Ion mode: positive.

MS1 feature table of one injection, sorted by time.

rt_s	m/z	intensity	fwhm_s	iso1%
88	143.034	4.9e1	4	-
88	113.025	4.7e1	4	-
88	222.065	3.9e1	4	-
88	141.015	3.8e1	3	-
88	123.007	2.0e1	3	-
89	450.979	4.9e1	3	-
89	125.021	4.4e1	3	-
89	392.991	8.0e0	3	-
89	175.024	3.6e1	3	-
89	291.949	2.0e1	2	-
89	419.970	1.0e1	4	-
90	147.029	3.8e1	3	-
90	409.026	2.5e1	3	-
90	215.018	3.3e1	5	-
90	263.958	3.1e1	4	-
90	187.110	2.0e1	7	-
90	349.079	1.1e1	4	-
91	335.947	2.8e1	6	-
91	166.070	1.4e1	5	-
92	188.092	2.0e1	3	-
93	113.963	3.3e1	8	-
93	114.975	7.2e0	3	-
93	102.092	2.7e1	10	-
94	130.966	3.0e1	4	-
95	158.962	4.2e1	12	-
95	113.967	4.1e1	34	-
95	114.970	1.2e1	7	-
95	130.049	4.3e1	4	7
95	145.933	1.0e1	4	-
95	127.039	6.1e0	3	-
96	170.086	1.8e1	6	-
97	246.139	9.1e0	3	-
99	135.940	1.0e1	4	-
99	155.000	1.5e1	5	-
99	140.993	6.8e0	4	-
100	643.166	1.5e1	3	-
100	112.961	7.4e0	5	-
100	185.945	7.3e0	3	-
101	143.958	1.5e1	3	-
101	193.927	8.1e0	5	-
102	385.086	1.2e1	8	-
102	337.086	1.1e1	4	-
103	114.974	1.1e1	4	-
104	128.950	2.7e1	7	-
106	102.091	2.3e1	17	-
106	117.935	2.0e1	6	-
107	143.959	3.3e1	4	-
107	107.951	8.1e0	5	-
107	348.077	2.0e1	5	-
108	135.945	1.0e1	7	-
108	111.023	8.1e0	4	-
108	349.035	7.1e0	5	-
109	182.969	9.7e0	4	-
109	643.164	2.4e1	8	-
110	143.039	7.1e0	4	-
111	158.960	5.1e1	12	-
111	205.032	3.4e1	3	-
112	229.156	4.4e1	4	-
112	612.066	9.1e0	3	-
112	217.122	9.1e0	4	-
112	119.050	4.5e1	3	-
113	213.981	2.5e1	3	-
113	538.128	2.4e1	3	-
113	275.561	2.1e1	3	-
113	409.077	2.0e1	4	-
113	667.068	1.9e1	4	-
113	242.558	1.1e1	4	-
113	152.057	4.9e1	4	-
113	130.049	4.4e1	5	-
113	219.136	3.8e1	4	-
113	189.954	3.6e1	3	-
113	243.041	9.5e0	3	-
113	139.025	8.1e0	4	-
114	328.156	1.7e1	5	-
114	102.089	1.7e1	4	-
115	170.045	3.9e1	5	-
115	159.032	1.7e1	4	-
116	169.011	3.2e1	4	-
117	185.949	8.1e0	3	-
118	107.067	8.1e0	4	-
119	241.155	2.6e1	5	-
119	206.099	8.1e0	4	-
120	111.014	8.1e0	3	-
120	322.083	7.1e0	3	-
120	186.957	2.4e1	3	-
120	307.583	1.2e1	3	-
120	702.095	7.1e0	4	-
121	117.936	1.0e1	5	-
121	780.321	7.1e0	5	-
122	116.068	2.5e1	3	-
123	115.967	1.0e1	6	-
125	114.971	1.2e1	3	-
125	112.955	9.1e0	4	-
126	139.022	1.1e1	6	-
127	155.002	1.7e1	6	-
127	184.058	1.5e1	5	-
128	186.959	1.9e1	5	-
129	114.968	1.6e1	5	-
129	333.178	8.1e0	4	-
129	111.979	8.1e0	5	-
130	123.043	1.1e1	3	-
131	221.091	1.0e1	3	-
132	130.969	3.9e1	9	-
132	112.016	8.2e0	3	-
132	182.964	9.1e0	7	-
133	132.104	8.1e0	3	-
133	182.975	8.1e0	3	-
133	145.933	1.4e1	4	-
134	186.960	2.5e1	7	-
134	142.959	9.1e0	5	-
135	114.976	1.1e1	4	-
135	117.932	9.1e0	6	-
135	127.038	6.1e0	3	-
136	203.137	4.6e1	4	-
136	143.962	1.0e1	5	-
136	139.966	8.1e0	5	-
137	169.970	7.1e0	5	-
138	538.122	4.4e1	3	-
138	112.019	7.1e0	5	-
138	347.202	7.0e0	4	-
139	155.007	2.3e1	4	-
140	128.952	4.6e1	52	-
140	388.218	1.5e1	4	-
140	201.011	9.8e0	4	-
140	139.963	7.1e0	4	-
141	142.955	6.5e0	8	-
142	158.004	1.2e1	6	-
143	179.053	1.5e1	5	-
143	112.015	7.1e0	4	-
143	166.089	7.1e0	4	-
143	217.151	3.5e1	3	-
144	102.092	2.6e1	22	-
144	143.959	1.2e1	3	-
145	130.967	3.9e1	10	-
145	162.022	8.1e0	3	-
146	182.982	1.0e1	4	-
146	156.963	7.9e0	5	-
147	100.509	1.2e1	8	-
147	157.998	1.3e1	7	-
148	115.967	1.2e1	12	-
148	143.954	8.6e0	7	-
148	334.167	7.1e0	4	-
148	186.956	2.5e1	14	-
148	111.977	1.1e1	4	-
148	159.968	7.5e0	3	-
148	361.178	7.1e0	5	-
148	112.018	7.0e0	4	-
150	128.955	3.4e1	11	-
151	219.972	3.1e1	3	-
151	155.003	1.9e1	6	-
151	116.074	1.3e1	5	-
151	114.969	1.6e1	5	-
152	182.968	9.9e0	4	-
153	149.061	4.4e1	3	-
153	103.055	3.7e1	4	-
153	169.974	6.8e0	4	-
153	452.169	2.3e1	5	-
154	338.104	2.0e1	6	-
154	435.164	1.2e1	4	-
155	195.136	7.1e0	3	-
156	145.928	1.3e1	7	-
156	171.995	8.1e0	3	-
156	434.157	4.9e1	5	-
156	112.015	8.1e0	5	-
157	185.978	9.1e0	4	-
157	102.089	2.3e1	17	-
157	117.934	1.0e1	7	-
158	404.143	3.1e1	3	-
158	158.006	1.1e1	3	-
158	100.513	8.1e0	2	-
159	137.025	9.1e0	3	-
160	114.968	1.2e1	6	-
160	391.210	9.1e0	4	-
160	157.137	7.1e0	5	-
161	186.957	2.7e1	6	-
161	111.990	1.0e1	5	-
163	308.095	5.1e1	3	-
163	154.999	2.3e1	6	-
164	115.968	1.4e1	6	-
164	132.104	8.1e0	4	-
164	279.134	2.7e1	4	-
166	111.018	2.1e1	9	-
166	308.093	3.9e1	4	-
167	260.161	2.6e1	2	-
167	117.933	8.1e0	4	-
167	130.967	4.6e1	5	-
167	186.960	2.8e1	5	-
168	145.928	1.1e1	7	-
169	117.935	1.1e1	2	-
171	159.030	3.8e1	2	-
171	259.041	3.8e1	3	-
171	254.089	1.1e1	4	-
173	130.967	4.2e1	3	-
173	111.021	2.0e1	8	-
174	112.015	9.0e0	7	-
175	115.962	8.6e0	4	-
175	143.960	8.1e0	5	-
176	243.138	3.5e1	4	-
176	158.007	1.2e1	5	-
176	111.985	1.1e1	8	-
